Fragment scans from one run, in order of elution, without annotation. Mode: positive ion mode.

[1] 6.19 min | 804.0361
184.0732 : 787; 185.0767 : 74; 599.5052 : 32; 621.4865 : 354; 745.4791 : 347; 758.5696 : 50; 782.5688 : 726; 783.5725 : 999
784.5772 : 489; 785.5784 : 42

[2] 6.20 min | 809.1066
124.9998 : 27; 184.0741 : 999; 185.0768 : 228; 186.0781 : 97; 804.5533 : 21; 806.9936 : 29; 807.5740 : 15

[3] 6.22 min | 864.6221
184.0729 : 202; 526.3269 : 43; 679.5901 : 44; 804.5438 : 40; 806.5719 : 999; 808.5811 : 198; 809.5831 : 507; 825.5865 : 125
825.6306 : 61; 864.6143 : 387

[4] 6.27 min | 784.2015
86.0977 : 16; 125.0001 : 37; 184.0741 : 999; 185.0769 : 291; 186.0784 : 87; 781.0665 : 13; 782.0627 : 47; 782.5698 : 15

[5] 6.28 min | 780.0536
184.0736 : 664; 185.0767 : 134; 186.0779 : 79; 575.5016 : 20; 597.4876 : 78; 721.4800 : 80; 758.5704 : 347; 759.5736 : 609
760.5787 : 296; 761.5809 : 999

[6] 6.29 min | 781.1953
184.0733 : 999; 185.0772 : 94; 597.4883 : 240; 598.4901 : 189; 721.4759 : 272; 722.4865 : 212; 758.5715 : 807; 759.5744 : 924
760.5792 : 681; 761.5775 : 364

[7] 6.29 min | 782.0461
86.0979 : 28; 125.0003 : 68; 184.0738 : 999; 184.8511 : 33; 184.8649 : 26; 184.9608 : 71; 185.0665 : 47; 185.1673 : 38
496.3402 : 52; 780.0663 : 176

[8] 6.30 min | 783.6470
86.0978 : 23; 125.0003 : 58; 184.0736 : 999; 184.8512 : 21; 184.8650 : 16; 184.9610 : 48; 185.0760 : 284; 496.3408 : 18
497.3433 : 21; 781.0668 : 131

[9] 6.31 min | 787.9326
184.0734 : 314; 185.0764 : 87; 186.0779 : 59; 187.0807 : 15; 758.5672 : 38; 759.5809 : 15; 782.5711 : 31; 783.5727 : 13
784.5795 : 26; 785.5812 : 999

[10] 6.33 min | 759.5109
86.0980 : 36; 125.0001 : 87; 184.0736 : 999; 184.8515 : 32; 184.8643 : 42; 184.9602 : 75; 185.0755 : 337; 496.3394 : 30
497.3435 : 37; 757.1430 : 192

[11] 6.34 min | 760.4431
86.0977 : 15; 124.9999 : 38; 184.0738 : 999; 185.0766 : 414; 186.0782 : 181; 758.1422 : 82

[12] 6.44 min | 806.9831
124.9995 : 23; 184.0732 : 999; 185.0761 : 50; 623.5002 : 78; 624.5059 : 34; 747.4928 : 74; 748.4964 : 38; 784.5807 : 41
785.5879 : 35; 786.5916 : 32

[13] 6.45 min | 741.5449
313.2739 : 119; 314.2782 : 43; 330.2805 : 14; 599.5040 : 600; 600.5093 : 999

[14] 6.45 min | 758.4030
86.0978 : 31; 125.0003 : 69; 184.0733 : 999; 184.8512 : 35; 184.8642 : 39; 184.9603 : 76; 185.0660 : 58; 185.1669 : 48
496.3394 : 58; 756.1436 : 187

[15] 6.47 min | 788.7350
184.0733 : 999; 185.0765 : 395; 186.0772 : 384; 187.0808 : 74; 786.0814 : 33; 786.5912 : 48

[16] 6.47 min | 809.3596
86.0976 : 17; 124.9999 : 40; 184.0734 : 999; 184.9606 : 19; 185.0762 : 270; 788.5955 : 46; 806.9959 : 117; 809.3685 : 18

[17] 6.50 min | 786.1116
86.0977 : 18; 125.0002 : 43; 184.0741 : 999; 185.0769 : 264; 186.0783 : 59; 746.5695 : 40; 783.0715 : 22; 784.0742 : 32

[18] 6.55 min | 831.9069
184.0733 : 536; 626.5215 : 27; 647.4998 : 34; 648.5060 : 216; 649.5111 : 30; 771.4943 : 25; 772.4994 : 230; 773.4988 : 49
810.5950 : 21; 820.5842 : 999

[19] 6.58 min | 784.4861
124.9999 : 59; 184.0730 : 999; 184.8507 : 28; 184.8638 : 31; 184.9600 : 61; 185.0678 : 54; 185.1670 : 35; 496.3391 : 38
772.5836 : 30; 782.0734 : 155

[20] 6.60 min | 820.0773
184.0731 : 999; 185.0763 : 55; 647.5015 : 42; 771.4919 : 40; 806.5613 : 25; 808.5850 : 303; 809.5889 : 265; 810.5981 : 201
811.6021 : 119; 812.5989 : 34

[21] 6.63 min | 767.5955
184.0736 : 630; 185.0762 : 69; 625.5189 : 76; 626.5234 : 999; 758.5682 : 99; 765.1203 : 23

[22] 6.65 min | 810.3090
86.0978 : 17; 125.0000 : 41; 184.0737 : 999; 184.9610 : 34; 185.0760 : 161; 186.0780 : 53; 522.3556 : 21; 807.5737 : 20
808.0042 : 132; 808.5828 : 27

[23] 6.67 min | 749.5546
364.2612 : 410; 365.2643 : 304; 385.2739 : 739; 386.2771 : 999; 429.3722 : 56; 508.2830 : 37; 509.2858 : 67; 608.5114 : 403
609.5237 : 57; 731.5182 : 56

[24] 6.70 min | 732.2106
184.0729 : 585; 185.0771 : 47; 203.1794 : 28; 266.2847 : 48; 361.2741 : 493; 364.2604 : 228; 484.2802 : 28; 583.5076 : 177
591.5299 : 42; 724.5264 : 999

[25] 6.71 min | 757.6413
124.9999 : 14; 184.0736 : 999; 609.5239 : 265; 739.6099 : 26; 750.5421 : 199; 755.1930 : 17

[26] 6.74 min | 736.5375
184.0728 : 999; 185.0760 : 272; 186.0773 : 99; 553.5081 : 25; 579.5344 : 658; 694.5357 : 69; 734.2062 : 27; 734.2340 : 29

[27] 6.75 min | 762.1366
86.0976 : 26; 124.9999 : 59; 184.0731 : 999; 185.0760 : 322; 186.0777 : 75; 497.3448 : 11; 759.1488 : 28; 759.5741 : 50
760.1447 : 34; 760.5853 : 37

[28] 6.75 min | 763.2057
125.0001 : 30; 184.0737 : 999; 185.0765 : 311; 186.0779 : 166; 187.0805 : 15; 761.1442 : 24; 761.5880 : 47

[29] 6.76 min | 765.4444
124.9989 : 21; 184.0733 : 670; 185.0761 : 264; 186.0781 : 226; 187.0797 : 31; 497.3422 : 10; 580.5283 : 34; 762.5927 : 329
763.5947 : 999

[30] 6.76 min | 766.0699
184.0731 : 210; 185.0759 : 40; 186.0780 : 41; 187.0796 : 18; 339.2895 : 11; 579.5356 : 13; 580.5377 : 44; 625.5191 : 999
762.5929 : 125; 763.5924 : 351

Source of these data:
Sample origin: Mus musculus
Run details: time: 10 months; treatment: maternal Western diet plus BPA; material: plasma
Study: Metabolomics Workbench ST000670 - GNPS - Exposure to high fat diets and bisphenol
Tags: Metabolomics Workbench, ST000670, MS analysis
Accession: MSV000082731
